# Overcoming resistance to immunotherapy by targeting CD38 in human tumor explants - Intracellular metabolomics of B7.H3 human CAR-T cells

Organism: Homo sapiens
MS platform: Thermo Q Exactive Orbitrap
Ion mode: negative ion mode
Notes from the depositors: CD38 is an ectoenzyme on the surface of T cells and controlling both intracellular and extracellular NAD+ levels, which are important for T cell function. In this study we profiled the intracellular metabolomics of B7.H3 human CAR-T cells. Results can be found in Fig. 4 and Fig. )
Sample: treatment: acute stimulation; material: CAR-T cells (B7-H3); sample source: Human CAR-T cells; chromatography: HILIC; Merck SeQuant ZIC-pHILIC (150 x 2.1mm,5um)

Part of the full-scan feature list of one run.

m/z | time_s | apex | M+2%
159.067 | 16 | 1.3e6 | -
147.067 | 16 | 1.3e6 | -
120.056 | 16 | 1.3e6 | -
189.078 | 16 | 9.9e5 | -
150.067 | 16 | 9.9e5 | -
186.078 | 16 | 9.6e5 | -
162.067 | 16 | 9.2e5 | -
232.924 | 16 | 8.7e5 | -
119.025 | 16 | 8.4e5 | -
202.073 | 16 | 8.3e5 | -
161.047 | 16 | 8.1e5 | -
177.078 | 16 | 8.1e5 | -
198.078 | 16 | 7.9e5 | -
179.057 | 16 | 7.6e5 | -
172.063 | 16 | 7.5e5 | -
160.051 | 16 | 7.3e5 | -
187.062 | 16 | 7.3e5 | -
173.083 | 16 | 7.3e5 | -
216.089 | 16 | 7.0e5 | -
124.051 | 16 | 6.7e5 | -
121.040 | 16 | 6.6e5 | -
200.094 | 16 | 6.5e5 | -
149.047 | 16 | 6.5e5 | -
146.072 | 16 | 6.3e5 | -
144.056 | 16 | 6.3e5 | -
135.067 | 16 | 6.2e5 | -
123.056 | 16 | 6.1e5 | -
214.073 | 16 | 6.1e5 | -
173.047 | 16 | 6.1e5 | -
201.078 | 16 | 5.7e5 | -
105.046 | 16 | 5.6e5 | -
164.046 | 16 | 5.2e5 | -
184.062 | 16 | 5.1e5 | -
166.062 | 16 | 5.1e5 | -
228.089 | 16 | 5.0e5 | -
225.089 | 16 | 5.0e5 | -
137.035 | 16 | 4.9e5 | -
108.020 | 16 | 4.9e5 | -
210.078 | 16 | 4.8e5 | -
125.035 | 16 | 4.8e5 | -
146.036 | 16 | 4.8e5 | -
138.067 | 16 | 4.7e5 | -
191.057 | 16 | 4.7e5 | -
158.047 | 16 | 4.6e5 | -
190.073 | 16 | 4.6e5 | -
174.067 | 16 | 4.3e5 | -
178.062 | 16 | 4.2e5 | -
152.046 | 16 | 4.2e5 | -
205.073 | 16 | 4.1e5 | -
185.083 | 16 | 4.1e5 | -
212.094 | 16 | 4.1e5 | -
135.056 | 16 | 4.1e5 | -
150.031 | 16 | 4.0e5 | -
160.063 | 16 | 3.9e5 | -
116.025 | 16 | 3.9e5 | -
191.093 | 16 | 3.7e5 | -
204.089 | 16 | 3.6e5 | -
193.073 | 16 | 3.6e5 | -
255.100 | 16 | 3.6e5 | -
203.093 | 16 | 3.6e5 | -
161.083 | 16 | 3.6e5 | -
188.057 | 16 | 3.5e5 | -
183.067 | 16 | 3.5e5 | -
213.089 | 16 | 3.5e5 | -
243.100 | 16 | 3.4e5 | -
111.020 | 16 | 3.4e5 | -
200.057 | 16 | 3.4e5 | -
123.020 | 16 | 3.4e5 | -
230.104 | 16 | 3.3e5 | -
174.078 | 16 | 3.2e5 | -
241.084 | 16 | 3.2e5 | -
176.046 | 16 | 3.2e5 | -
199.062 | 16 | 3.1e5 | -
196.063 | 16 | 3.1e5 | -
232.084 | 16 | 3.1e5 | -
108.056 | 16 | 3.1e5 | -
162.031 | 16 | 3.1e5 | -
140.046 | 16 | 3.1e5 | -
237.089 | 16 | 3.0e5 | -
218.068 | 16 | 3.0e5 | -
156.056 | 16 | 3.0e5 | -
229.084 | 16 | 2.9e5 | -
217.073 | 16 | 2.9e5 | -
176.083 | 16 | 2.8e5 | -
223.073 | 16 | 2.8e5 | -
203.057 | 16 | 2.8e5 | -
164.083 | 16 | 2.7e5 | -
139.051 | 16 | 2.7e5 | -
147.031 | 16 | 2.7e5 | -
149.035 | 16 | 2.7e5 | -
135.020 | 16 | 2.6e5 | -
151.051 | 16 | 2.6e5 | -
211.073 | 16 | 2.5e5 | -
138.031 | 16 | 2.5e5 | -
177.041 | 16 | 2.5e5 | -
113.035 | 16 | 2.5e5 | -
199.073 | 16 | 2.5e5 | -
117.021 | 16 | 2.5e5 | -
230.068 | 16 | 2.4e5 | -
165.078 | 16 | 2.4e5 | -
239.105 | 16 | 2.4e5 | -
127.051 | 16 | 2.4e5 | -
244.083 | 16 | 2.4e5 | -
143.036 | 16 | 2.4e5 | -
154.062 | 16 | 2.4e5 | -
240.089 | 16 | 2.4e5 | -
226.073 | 16 | 2.4e5 | -
134.072 | 16 | 2.4e5 | -
135.031 | 16 | 2.3e5 | -
162.078 | 16 | 2.3e5 | -
292.891 | 16 | 2.3e5 | -
190.062 | 16 | 2.3e5 | -
370.869 | 16 | 2.3e5 | -
242.104 | 16 | 2.3e5 | -
224.094 | 16 | 2.3e5 | -
155.036 | 16 | 2.3e5 | -
213.078 | 16 | 2.2e5 | -
126.031 | 16 | 2.1e5 | -
169.052 | 16 | 2.1e5 | -
188.093 | 16 | 2.0e5 | -
172.051 | 16 | 2.0e5 | -
310.902 | 16 | 2.0e5 | -
137.047 | 16 | 1.9e5 | -
212.057 | 16 | 1.9e5 | -
215.093 | 16 | 1.9e5 | -
153.030 | 16 | 1.9e5 | -
253.084 | 16 | 1.9e5 | -
180.078 | 16 | 1.8e5 | -
197.083 | 16 | 1.8e5 | -
176.057 | 16 | 1.8e5 | -
167.046 | 16 | 1.7e5 | -
251.104 | 16 | 1.7e5 | -
155.046 | 16 | 1.7e5 | -
143.082 | 16 | 1.6e5 | -
189.041 | 16 | 1.6e5 | -
170.047 | 16 | 1.6e5 | -
227.068 | 16 | 1.5e5 | -
132.056 | 31 | 9.6e5 | -
173.083 | 31 | 1.7e5 | -
122.036 | 43 | 1.3e6 | -
147.067 | 43 | 1.2e6 | -
186.078 | 43 | 1.2e6 | -
120.056 | 43 | 1.1e6 | -
136.051 | 43 | 1.1e6 | -
189.078 | 43 | 1.0e6 | -
198.078 | 43 | 9.8e5 | -
162.067 | 43 | 8.6e5 | -
187.062 | 43 | 8.1e5 | -
172.063 | 43 | 8.1e5 | -
150.067 | 43 | 8.1e5 | -
173.083 | 43 | 8.0e5 | -
202.073 | 43 | 7.8e5 | -
200.094 | 43 | 7.8e5 | -
214.073 | 43 | 7.4e5 | -
177.078 | 43 | 7.3e5 | -
210.078 | 43 | 6.9e5 | -
160.051 | 43 | 6.9e5 | -
232.924 | 43 | 6.8e5 | -
144.056 | 43 | 6.7e5 | -
216.089 | 43 | 6.5e5 | -
228.089 | 43 | 6.5e5 | -
201.078 | 43 | 6.4e5 | -
105.046 | 43 | 6.4e5 | -
185.083 | 43 | 6.1e5 | -
146.072 | 43 | 6.1e5 | -
184.062 | 43 | 6.1e5 | -
225.089 | 43 | 6.1e5 | -
183.067 | 43 | 5.9e5 | -
161.047 | 43 | 5.8e5 | -
119.025 | 43 | 5.7e5 | -
212.094 | 43 | 5.5e5 | -
149.047 | 43 | 5.0e5 | -
135.067 | 43 | 4.9e5 | -
108.020 | 43 | 4.6e5 | -
174.067 | 43 | 4.6e5 | -
146.036 | 43 | 4.5e5 | -
173.046 | 43 | 4.5e5 | -
196.062 | 43 | 4.3e5 | -
190.073 | 43 | 4.3e5 | -
191.093 | 43 | 4.3e5 | -
237.089 | 43 | 4.2e5 | -
158.047 | 43 | 4.2e5 | -
121.040 | 43 | 4.1e5 | -
255.099 | 43 | 4.1e5 | -
241.084 | 43 | 4.0e5 | -
243.099 | 43 | 3.9e5 | -
213.089 | 43 | 3.9e5 | -
203.093 | 43 | 3.9e5 | -
174.078 | 43 | 3.9e5 | -
230.104 | 43 | 3.8e5 | -
239.105 | 43 | 3.8e5 | -
179.057 | 43 | 3.8e5 | -
116.025 | 43 | 3.7e5 | -
242.104 | 43 | 3.6e5 | -
135.056 | 43 | 3.5e5 | -
223.073 | 43 | 3.5e5 | -
211.073 | 43 | 3.4e5 | -
204.089 | 43 | 3.4e5 | -
224.094 | 43 | 3.3e5 | -
166.062 | 43 | 3.3e5 | -
205.073 | 43 | 3.3e5 | -
199.062 | 43 | 3.3e5 | -
182.047 | 43 | 3.1e5 | -
161.083 | 43 | 3.1e5 | -
178.062 | 43 | 3.1e5 | -
226.073 | 43 | 3.0e5 | -
160.062 | 43 | 3.0e5 | -
169.052 | 43 | 2.9e5 | -
240.089 | 43 | 2.9e5 | -
229.084 | 43 | 2.9e5 | -
138.067 | 43 | 2.9e5 | -
200.057 | 43 | 2.9e5 | -
215.105 | 43 | 2.8e5 | -
155.036 | 43 | 2.8e5 | -
199.073 | 43 | 2.8e5 | -
191.057 | 43 | 2.8e5 | -
164.083 | 43 | 2.7e5 | -
185.047 | 43 | 2.7e5 | -
188.057 | 43 | 2.7e5 | -
215.093 | 43 | 2.7e5 | -
176.083 | 43 | 2.7e5 | -
282.110 | 43 | 2.6e5 | -
232.084 | 43 | 2.6e5 | -
164.046 | 43 | 2.6e5 | -
218.104 | 43 | 2.6e5 | -
193.073 | 43 | 2.5e5 | -
252.100 | 43 | 2.5e5 | -
267.099 | 43 | 2.5e5 | -
201.089 | 43 | 2.5e5 | -
108.056 | 43 | 2.5e5 | -
253.084 | 43 | 2.4e5 | -
213.078 | 43 | 2.4e5 | -
176.046 | 43 | 2.4e5 | -
219.088 | 43 | 2.3e5 | -
217.073 | 43 | 2.3e5 | -
143.036 | 43 | 2.3e5 | -
117.021 | 43 | 2.3e5 | -
246.099 | 43 | 2.2e5 | -
244.084 | 43 | 2.2e5 | -
165.078 | 43 | 2.1e5 | -
227.105 | 43 | 2.1e5 | -
292.891 | 43 | 2.1e5 | -
172.051 | 43 | 2.0e5 | -
151.062 | 43 | 2.0e5 | -
214.109 | 43 | 2.0e5 | -
180.078 | 43 | 2.0e5 | -
162.078 | 43 | 2.0e5 | -
370.869 | 43 | 1.9e5 | -
151.051 | 43 | 1.9e5 | -
188.093 | 43 | 1.9e5 | -
230.068 | 43 | 1.9e5 | -
212.057 | 43 | 1.9e5 | -
253.120 | 43 | 1.8e5 | -
152.046 | 43 | 1.8e5 | -
226.109 | 43 | 1.8e5 | -
222.078 | 43 | 1.8e5 | -
217.084 | 43 | 1.8e5 | -
170.047 | 43 | 1.8e5 | -
218.068 | 43 | 1.8e5 | -
231.099 | 43 | 1.8e5 | -
147.031 | 43 | 1.7e5 | -
203.057 | 43 | 1.7e5 | -
125.035 | 43 | 1.7e5 | -
310.902 | 43 | 1.7e5 | -
139.051 | 43 | 1.6e5 | -
149.083 | 43 | 1.6e5 | -
227.093 | 43 | 1.6e5 | -
220.084 | 43 | 1.6e5 | -
181.052 | 43 | 1.5e5 | -
215.068 | 43 | 1.5e5 | -
132.056 | 55 | 9.1e5 | -
179.057 | 55 | 1.9e5 | -
135.031 | 56 | 1.5e5 | -
171.067 | 73 | 8.0e5 | -
162.067 | 73 | 3.7e5 | -
200.094 | 73 | 2.6e5 | -
179.057 | 73 | 2.5e5 | -
144.056 | 73 | 2.2e5 | -
135.067 | 73 | 2.0e5 | -
310.901 | 73 | 1.5e5 | -
133.052 | 94 | 1.2e6 | -
159.067 | 94 | 1.1e6 | -
120.056 | 94 | 1.1e6 | -
118.041 | 94 | 1.1e6 | -
147.067 | 94 | 9.8e5 | -
186.078 | 94 | 9.8e5 | -
189.078 | 94 | 9.7e5 | -
130.041 | 94 | 9.7e5 | -
202.073 | 94 | 9.5e5 | -
177.078 | 94 | 9.4e5 | -
150.067 | 94 | 8.5e5 | -
82.041 | 94 | 8.0e5 | -
162.067 | 94 | 7.8e5 | -
149.046 | 94 | 7.3e5 | -
179.057 | 94 | 7.3e5 | -
198.078 | 94 | 7.3e5 | -
200.094 | 94 | 7.0e5 | -
108.020 | 94 | 7.0e5 | -
83.025 | 94 | 6.9e5 | -
216.088 | 94 | 6.7e5 | -
124.051 | 94 | 6.7e5 | -
161.046 | 94 | 6.5e5 | -
187.062 | 94 | 6.4e5 | -
91.030 | 94 | 6.2e5 | -
173.083 | 94 | 6.1e5 | -
160.051 | 94 | 6.0e5 | -
225.089 | 94 | 5.9e5 | -
95.025 | 94 | 5.9e5 | -
135.067 | 94 | 5.7e5 | -
121.040 | 94 | 5.6e5 | -
201.078 | 94 | 5.6e5 | -
172.062 | 94 | 5.6e5 | -
214.073 | 94 | 5.6e5 | -
146.072 | 94 | 5.4e5 | -
164.046 | 94 | 5.4e5 | -
119.025 | 94 | 5.3e5 | -
173.046 | 94 | 5.3e5 | -
228.089 | 94 | 5.1e5 | -
125.035 | 94 | 5.0e5 | -
152.046 | 94 | 5.0e5 | -
81.046 | 94 | 4.9e5 | -
166.062 | 94 | 4.8e5 | -
144.056 | 94 | 4.8e5 | -
138.067 | 94 | 4.8e5 | -
92.025 | 94 | 4.8e5 | -
105.045 | 94 | 4.7e5 | -
137.035 | 94 | 4.7e5 | -
184.062 | 94 | 4.6e5 | -
160.062 | 94 | 4.6e5 | -
110.036 | 94 | 4.6e5 | -
190.073 | 94 | 4.6e5 | -
210.078 | 94 | 4.5e5 | -
178.062 | 94 | 4.3e5 | -
146.036 | 94 | 4.3e5 | -
193.073 | 94 | 4.2e5 | -
185.083 | 94 | 4.2e5 | -
150.030 | 94 | 4.1e5 | -
97.040 | 94 | 4.0e5 | -
111.020 | 94 | 4.0e5 | -
113.035 | 94 | 3.9e5 | -
158.047 | 94 | 3.9e5 | -
205.073 | 94 | 3.8e5 | -
243.099 | 94 | 3.8e5 | -
212.094 | 94 | 3.7e5 | -
213.089 | 94 | 3.5e5 | -
191.057 | 94 | 3.5e5 | -
134.072 | 94 | 3.4e5 | -
133.040 | 94 | 3.4e5 | -
174.067 | 94 | 3.4e5 | -
135.056 | 94 | 3.4e5 | -
204.089 | 94 | 3.3e5 | -
230.104 | 94 | 3.3e5 | -
174.078 | 94 | 3.3e5 | -
162.078 | 94 | 3.3e5 | -
255.099 | 94 | 3.2e5 | -
140.046 | 94 | 3.2e5 | -
164.082 | 94 | 3.2e5 | -
203.093 | 94 | 3.2e5 | -
191.093 | 94 | 3.2e5 | -
188.057 | 94 | 3.2e5 | -
120.020 | 94 | 3.1e5 | -
99.020 | 94 | 3.1e5 | -
183.067 | 94 | 3.1e5 | -
237.089 | 94 | 3.1e5 | -
239.104 | 94 | 3.0e5 | -
116.025 | 94 | 3.0e5 | -
218.068 | 94 | 2.9e5 | -
207.088 | 94 | 2.9e5 | -
108.056 | 94 | 2.9e5 | -
123.020 | 94 | 2.9e5 | -
161.083 | 94 | 2.8e5 | -
90.009 | 94 | 2.8e5 | -
771.521 | 94 | 2.7e5 | -
241.084 | 94 | 2.7e5 | -
200.057 | 94 | 2.7e5 | -
246.099 | 94 | 2.7e5 | -
139.051 | 94 | 2.6e5 | -
226.073 | 94 | 2.6e5 | -
151.051 | 94 | 2.6e5 | -
211.073 | 94 | 2.6e5 | -
203.057 | 94 | 2.6e5 | -
127.051 | 94 | 2.6e5 | -
151.062 | 94 | 2.6e5 | -
217.072 | 94 | 2.6e5 | -
196.062 | 94 | 2.6e5 | -
165.078 | 94 | 2.5e5 | -
199.073 | 94 | 2.5e5 | -
158.036 | 94 | 2.5e5 | -
223.073 | 94 | 2.5e5 | -
138.030 | 94 | 2.5e5 | -
180.077 | 94 | 2.5e5 | -
242.104 | 94 | 2.4e5 | -
177.041 | 94 | 2.4e5 | -
867.520 | 94 | 2.4e5 | -
199.062 | 94 | 2.4e5 | -
158.072 | 94 | 2.3e5 | -
911.566 | 94 | 2.3e5 | -
229.084 | 94 | 2.3e5 | -
257.115 | 94 | 2.3e5 | -
141.067 | 94 | 2.3e5 | -
